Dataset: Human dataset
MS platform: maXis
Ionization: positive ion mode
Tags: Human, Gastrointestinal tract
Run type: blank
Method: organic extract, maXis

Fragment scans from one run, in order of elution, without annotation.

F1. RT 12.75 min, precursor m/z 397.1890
Vs (above 50% of base peak): 115.959. S (20-50%): 113.965, 141.958, 247.931, 373.961. M (5-20%): 97.967, 117.959, 127.994, 133.968, 168.000, 204.972, 206.969, 209.951, 215.042, 229.920, 245.933, 271.929, 289.939, 295.974, 298.017, 311.945, 316.973, 324.980, 331.831, 333.946, 353.958, 355.945, 393.970.

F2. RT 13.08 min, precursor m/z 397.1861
Vs (above 50% of base peak): 115.958. S (20-50%): 229.918. M (5-20%): 97.967, 113.962, 114.963, 123.993, 127.993, 133.970, 141.957, 157.963, 167.034, 169.999, 170.990, 220.857, 228.905, 230.918, 243.937, 244.924, 247.930, 251.927, 288.924, 309.950, 316.984, 331.952, 353.960, 373.967, 375.956, 394.967.

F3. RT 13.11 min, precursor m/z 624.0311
Vs (above 50% of base peak): 622.028. M (5-20%): 540.004. W (below 5%): 475.992, 477.988, 558.014.

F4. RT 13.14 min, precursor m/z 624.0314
Vs (above 50% of base peak): 622.028. M (5-20%): 540.004. W (below 5%): 393.969, 477.987, 558.013.

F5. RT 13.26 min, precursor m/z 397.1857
Vs (above 50% of base peak): 115.960. S (20-50%): 113.962. M (5-20%): 114.964, 127.991, 129.969, 133.969, 138.983, 139.993, 140.028, 141.959, 159.981, 186.961, 212.913, 223.971, 227.957, 228.908, 245.933, 247.929, 267.936, 268.931, 298.972, 311.942, 313.937, 327.958, 331.951, 333.947, 373.957, 393.978.

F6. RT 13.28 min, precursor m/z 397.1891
Vs (above 50% of base peak): 115.958. S (20-50%): 97.968, 133.968, 229.919. M (5-20%): 113.961, 140.996, 141.959, 183.953, 188.107, 212.915, 231.921, 241.002, 246.918, 250.909, 254.928, 267.941, 269.935, 277.966, 288.929, 289.941, 290.004, 290.918, 292.922, 316.981, 327.959, 331.955, 355.951, 375.951.

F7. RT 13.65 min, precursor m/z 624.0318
Vs (above 50% of base peak): 622.028. M (5-20%): 540.004. W (below 5%): 393.969, 455.985, 475.992, 477.987, 558.015, 624.031.

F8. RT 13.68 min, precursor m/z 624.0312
Vs (above 50% of base peak): 622.029. M (5-20%): 540.004. W (below 5%): 477.987, 558.016.

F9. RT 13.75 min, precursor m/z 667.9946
Vs (above 50% of base peak): 622.026. M (5-20%): 540.005, 623.028. W (below 5%): 209.042, 210.011, 226.004, 231.866, 558.021, 622.122, 624.037.

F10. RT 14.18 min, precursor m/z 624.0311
Vs (above 50% of base peak): 622.028. M (5-20%): 477.988, 540.004. W (below 5%): 393.969, 455.986, 475.992, 558.014.

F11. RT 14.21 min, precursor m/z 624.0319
Vs (above 50% of base peak): 622.028. M (5-20%): 477.988, 540.005. W (below 5%): 393.969, 475.991, 558.015.

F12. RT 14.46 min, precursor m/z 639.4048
Vs (above 50% of base peak): 639.401. M (5-20%): 142.944, 157.055, 170.972, 188.028, 220.988, 240.133, 249.256, 293.791, 297.188, 303.028, 318.974, 323.863, 332.151, 336.137, 345.786, 347.237, 348.089, 374.050, 376.746, 384.217, 386.926, 387.032, 387.161, 431.150, 446.464, 472.194, 495.998.

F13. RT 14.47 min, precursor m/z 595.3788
Vs (above 50% of base peak): 595.378. M (5-20%): 107.061, 126.984, 158.989, 161.847, 174.121, 198.969, 207.917, 211.940, 237.114, 257.109, 259.204, 291.126, 302.178, 306.234, 319.134, 319.773, 326.875, 328.163, 335.121, 337.118, 341.196, 343.244, 349.106, 419.825, 429.212, 474.343, 502.527.

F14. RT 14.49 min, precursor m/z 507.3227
Vs (above 50% of base peak): 507.320. M (5-20%): 95.042, 142.057, 157.002, 164.925, 175.002, 205.006, 205.053, 214.123, 245.222, 250.857, 254.234, 259.119, 273.942, 301.999, 325.161, 337.166, 339.089, 341.105, 355.214, 377.793, 409.886, 421.213, 446.058, 460.161, 461.182, 473.760, 505.319.

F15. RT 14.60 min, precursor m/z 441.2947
Vs (above 50% of base peak): 184.985, 210.078, 441.292. S (20-50%): 98.982, 128.081, 140.028, 154.008, 154.992, 160.009, 167.034, 170.002, 173.029, 207.994, 213.032, 220.056, 249.199, 291.242, 295.217, 297.095, 313.234, 315.176, 324.805, 344.103, 356.184, 374.961, 380.149, 393.362, 413.357.

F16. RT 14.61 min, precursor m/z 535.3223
Vs (above 50% of base peak): 535.323. M (5-20%): 117.957, 132.927, 183.097, 184.886, 186.948, 199.059, 239.077, 281.303, 282.280, 331.955, 340.836, 354.160, 377.857, 409.195, 449.207, 519.924, 532.387, 533.374. W (below 5%): 142.030, 214.118, 235.906, 266.922, 343.218, 345.239, 365.020, 401.059, 415.162.

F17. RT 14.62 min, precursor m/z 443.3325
Vs (above 50% of base peak): 443.332. M (5-20%): 109.070, 134.995, 162.916, 164.936, 170.990, 171.136, 183.035, 184.982, 189.014, 191.993, 217.034, 219.027, 221.160, 234.976, 239.034, 240.845, 243.080, 261.115, 282.194, 300.793, 304.820, 321.225, 323.048, 334.186, 378.267, 414.283, 441.297.

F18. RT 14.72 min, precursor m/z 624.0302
Vs (above 50% of base peak): 622.027. M (5-20%): 540.003. W (below 5%): 393.968, 477.986, 558.015.

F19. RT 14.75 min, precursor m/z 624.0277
Vs (above 50% of base peak): 622.024. M (5-20%): 540.000. W (below 5%): 393.967, 477.984, 558.010.

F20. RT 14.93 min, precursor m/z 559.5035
Vs (above 50% of base peak): 559.505. M (5-20%): 107.080, 138.905, 158.969, 175.029, 184.881, 186.092, 189.015, 193.015, 203.133, 221.981, 235.978, 241.149, 243.206, 256.266, 280.142, 284.792, 292.989, 317.209, 321.233, 408.152, 430.378, 440.177, 461.251, 525.395, 557.247, 557.334, 557.418.

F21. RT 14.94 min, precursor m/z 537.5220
Vs (above 50% of base peak): 282.273. S (20-50%): 283.274, 299.299. M (5-20%): 131.077, 169.879, 175.000, 189.817, 211.092, 281.292, 296.073, 297.161, 300.303, 303.247, 309.332, 314.908, 319.237, 534.358, 535.313. W (below 5%): 149.940, 283.827, 285.185, 300.794, 311.306, 367.825, 402.115, 452.266, 499.225, 535.508.

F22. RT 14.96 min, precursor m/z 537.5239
Vs (above 50% of base peak): 282.272. S (20-50%): 281.288, 283.277, 299.298. M (5-20%): 254.238, 300.308. W (below 5%): 122.026, 133.082, 177.118, 183.021, 184.888, 199.002, 200.961, 218.086, 239.033, 257.196, 258.969, 278.103, 282.325, 349.925, 355.060, 356.875, 359.128, 371.195, 380.900, 535.317, 535.358, 535.552.

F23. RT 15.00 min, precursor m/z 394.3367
Vs (above 50% of base peak): 394.338. S (20-50%): 134.092. M (5-20%): 188.994, 189.013, 202.146, 233.187, 267.333, 323.265. W (below 5%): 103.939, 113.041, 144.997, 150.030, 156.980, 158.986, 170.993, 177.113, 184.984, 199.005, 231.031, 242.113, 245.085, 283.202, 299.208, 322.248, 326.273, 335.890, 343.219, 351.175.

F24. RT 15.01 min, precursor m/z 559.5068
Vs (above 50% of base peak): 559.506. W (below 5%): 111.039, 111.922, 142.946, 158.957, 161.130, 177.111, 217.020, 237.221, 247.150, 309.893, 324.932, 336.256, 338.347, 340.772, 376.914, 390.389, 399.697, 401.292, 420.328, 451.753, 497.328, 498.016, 500.209, 551.620, 556.340, 557.432, 557.879.

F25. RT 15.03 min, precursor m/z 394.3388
Vs (above 50% of base peak): 394.340. M (5-20%): 134.092, 149.022, 323.256. W (below 5%): 106.062, 110.000, 126.982, 135.101, 142.075, 158.989, 170.993, 173.032, 184.977, 186.092, 190.103, 193.121, 194.125, 194.951, 195.132, 238.057, 254.863, 255.050, 262.024, 309.155, 323.115, 324.265, 337.270, 349.224.

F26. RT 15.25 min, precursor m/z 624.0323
Vs (above 50% of base peak): 622.029. M (5-20%): 477.987, 540.006. W (below 5%): 393.970, 455.987, 475.993, 558.016.

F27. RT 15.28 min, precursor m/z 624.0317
Vs (above 50% of base peak): 622.028. M (5-20%): 540.005. W (below 5%): 393.970, 477.988, 558.016.

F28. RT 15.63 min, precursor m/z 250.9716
Vs (above 50% of base peak): 115.959. S (20-50%): 113.965. M (5-20%): 90.954, 97.992, 117.918, 117.956, 124.989, 125.088, 125.986, 126.963, 133.969, 135.965, 143.855, 146.870, 148.910, 148.944, 149.955, 153.068, 154.970, 155.886, 161.870, 167.011, 168.977, 174.991, 189.870, 193.019, 196.877, 238.887.

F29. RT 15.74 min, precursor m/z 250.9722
Vs (above 50% of base peak): 115.959. S (20-50%): 117.958, 133.969. M (5-20%): 63.958, 78.987, 113.964, 114.963, 116.970, 134.048, 145.018, 145.960, 151.094, 152.991, 155.889, 155.968, 175.041, 177.916, 178.920, 179.908, 188.877, 188.915, 190.094, 195.004, 195.921, 219.834, 223.965, 229.903, 247.861.

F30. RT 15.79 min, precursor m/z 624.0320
Vs (above 50% of base peak): 622.029. M (5-20%): 477.988, 540.004. W (below 5%): 393.968, 475.993, 558.015.
